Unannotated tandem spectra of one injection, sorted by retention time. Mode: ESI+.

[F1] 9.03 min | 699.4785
80.9442 (1), 380.2474 (1), 409.2635 (1), 438.2953 (1), 447.2964 (1), 467.3061 (1), 496.8374 (1), 517.3503 (1), 696.4081 (1), 696.5018 (1), 697.4667 (1), 699.4780 (100)

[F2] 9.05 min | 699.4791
331.2150 (1), 409.7661 (1), 429.2934 (1), 697.4795 (1), 699.4784 (100)

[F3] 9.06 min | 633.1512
223.0628 (1), 224.0692 (1), 225.0584 (1), 287.0098 (1), 355.0702 (1), 356.0761 (1), 357.0691 (4), 359.0302 (1), 361.0252 (1), 373.1063 (1), 431.0860 (1), 630.4545 (1), 631.4163 (1), 633.1520 (100)

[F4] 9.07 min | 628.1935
207.0331 (9), 223.0636 (42), 224.0680 (9), 225.0420 (15), 226.0459 (11), 266.9996 (17), 281.0516 (32), 285.0110 (35), 299.0631 (48), 355.0702 (100), 356.0702 (31), 357.0668 (18), 359.0271 (21), 371.1038 (31)

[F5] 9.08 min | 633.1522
162.9061 (2), 224.0606 (2), 285.0077 (2), 356.0741 (2), 357.0732 (7), 630.4144 (2), 630.4764 (4), 631.4467 (6), 633.1508 (100)

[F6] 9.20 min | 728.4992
706.4809 (1), 724.9689 (3), 725.4959 (4), 725.8315 (2), 726.1492 (1), 726.4350 (2), 726.4781 (2), 728.4983 (100)

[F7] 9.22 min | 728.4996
175.1325 (1), 389.2516 (1), 725.4321 (1), 725.4989 (1), 725.5665 (1), 725.8264 (2), 726.1670 (1), 728.4996 (100)

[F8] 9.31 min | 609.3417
95.0835 (4), 284.8249 (4), 607.3266 (40), 609.3434 (100)

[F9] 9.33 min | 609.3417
162.9071 (5), 283.2606 (4), 607.2231 (3), 607.3280 (32), 607.4537 (3), 609.3414 (100)

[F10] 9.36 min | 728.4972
337.1087 (9), 725.4977 (22), 725.8346 (34), 726.1658 (24), 726.4913 (17), 726.8230 (7), 726.9827 (12), 728.4971 (100)

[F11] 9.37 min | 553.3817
80.9470 (5), 298.3556 (5), 550.6314 (81), 551.3993 (6), 551.6383 (25), 553.3810 (100)

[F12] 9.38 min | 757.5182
184.0739 (2), 757.5188 (100)

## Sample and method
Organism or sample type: Homo sapiens
MS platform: maXis
Study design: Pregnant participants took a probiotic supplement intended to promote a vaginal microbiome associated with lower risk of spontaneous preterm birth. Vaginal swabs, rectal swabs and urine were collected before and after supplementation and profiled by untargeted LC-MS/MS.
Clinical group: pregnant
Material: rectal swab
Method: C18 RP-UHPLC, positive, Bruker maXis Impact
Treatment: after probiotic supplement
Project: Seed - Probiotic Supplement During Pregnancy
